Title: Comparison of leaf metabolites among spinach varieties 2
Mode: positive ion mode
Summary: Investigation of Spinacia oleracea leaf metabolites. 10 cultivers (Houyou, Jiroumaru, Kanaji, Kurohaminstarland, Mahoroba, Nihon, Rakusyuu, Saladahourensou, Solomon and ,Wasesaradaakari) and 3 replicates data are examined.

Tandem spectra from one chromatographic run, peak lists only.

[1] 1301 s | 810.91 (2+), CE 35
M/Z | height
---: | ---:
666.13 | 116
680.12 | 604
722.65 | 158
727.54 | 39
736.60 | 1000
737.47 | 87
788.04 | 161
788.74 | 92
793.65 | 83
1065.49 | 100
1066.55 | 35
1164.55 | 170
1165.59 | 90
1221.66 | 72

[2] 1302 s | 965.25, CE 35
M/Z | height
---: | ---:
333.21 | 325
802.96 | 278
803.76 | 403
832.41 | 774
881.32 | 377
905.71 | 803
907.37 | 560
927.37 | 614
928.10 | 853
936.61 | 276
943.94 | 611
944.73 | 555
946.21 | 968
951.12 | 1000

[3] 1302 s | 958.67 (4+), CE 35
M/Z | height
---: | ---:
897.47 | 439
917.37 | 354
921.81 | 520
926.15 | 443
929.18 | 325
930.06 | 415
940.26 | 310
942.76 | 949
945.02 | 632
1196.50 | 375
1228.29 | 556
1229.26 | 419
1234.11 | 1000
1239.69 | 546

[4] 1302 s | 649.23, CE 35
M/Z | height
---: | ---:
201.26 | 223
312.12 | 326
357.43 | 242
437.35 | 1000
441.22 | 251
475.17 | 425
486.54 | 467
487.29 | 258
493.33 | 412
518.58 | 205
583.27 | 358
599.11 | 547
631.38 | 790
641.58 | 423

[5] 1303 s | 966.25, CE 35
M/Z | height
---: | ---:
315.32 | 355
339.54 | 225
351.24 | 240
369.60 | 243
465.70 | 1000
500.94 | 219
568.58 | 263
635.29 | 575
688.34 | 308
803.69 | 898
943.75 | 486
948.17 | 556
951.64 | 284
953.00 | 725

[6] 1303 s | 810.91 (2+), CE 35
M/Z | height
---: | ---:
665.86 | 72
666.54 | 50
680.03 | 452
722.37 | 73
723.16 | 59
736.60 | 1000
737.53 | 59
788.14 | 175
994.46 | 54
1065.46 | 69
1066.50 | 46
1164.53 | 172
1165.52 | 90
1221.60 | 51

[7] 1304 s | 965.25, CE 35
M/Z | height
---: | ---:
318.21 | 274
455.56 | 229
465.23 | 376
522.92 | 209
648.55 | 322
831.59 | 311
832.53 | 751
833.25 | 263
856.30 | 265
901.95 | 522
922.73 | 256
923.88 | 1000
946.78 | 522
951.95 | 252

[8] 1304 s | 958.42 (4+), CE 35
M/Z | height
---: | ---:
898.14 | 569
921.37 | 537
922.26 | 425
925.83 | 721
930.13 | 604
942.92 | 1000
944.86 | 448
945.75 | 431
1223.66 | 449
1228.48 | 478
1229.42 | 479
1233.69 | 637
1234.44 | 911
1239.97 | 500

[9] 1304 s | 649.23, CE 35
M/Z | height
---: | ---:
286.25 | 233
387.47 | 106
442.99 | 679
487.07 | 386
502.65 | 98
517.16 | 492
561.62 | 456
568.37 | 169
584.40 | 140
597.41 | 99
613.43 | 396
617.26 | 300
631.49 | 1000

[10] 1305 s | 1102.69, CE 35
M/Z | height
---: | ---:
485.40 | 234
486.32 | 153
504.31 | 86
607.35 | 83
608.45 | 74
647.32 | 291
648.43 | 202
665.28 | 1000
666.35 | 588
892.40 | 100
1043.40 | 149
1044.52 | 151
1083.56 | 182
1084.60 | 381

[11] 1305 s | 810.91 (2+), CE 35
M/Z | height
---: | ---:
666.13 | 137
679.84 | 239
680.56 | 241
722.58 | 130
736.61 | 1000
737.45 | 73
788.17 | 181
793.63 | 59
994.48 | 48
1065.53 | 70
1164.59 | 170
1165.54 | 92
1221.54 | 70
1222.59 | 42

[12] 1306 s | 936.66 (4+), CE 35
M/Z | height
---: | ---:
900.68 | 591
901.59 | 397
904.52 | 636
908.93 | 1000
921.36 | 560
923.76 | 547
1141.42 | 387
1165.25 | 419
1200.19 | 970
1201.13 | 514
1210.62 | 367
1211.44 | 774
1212.13 | 389
1216.70 | 401
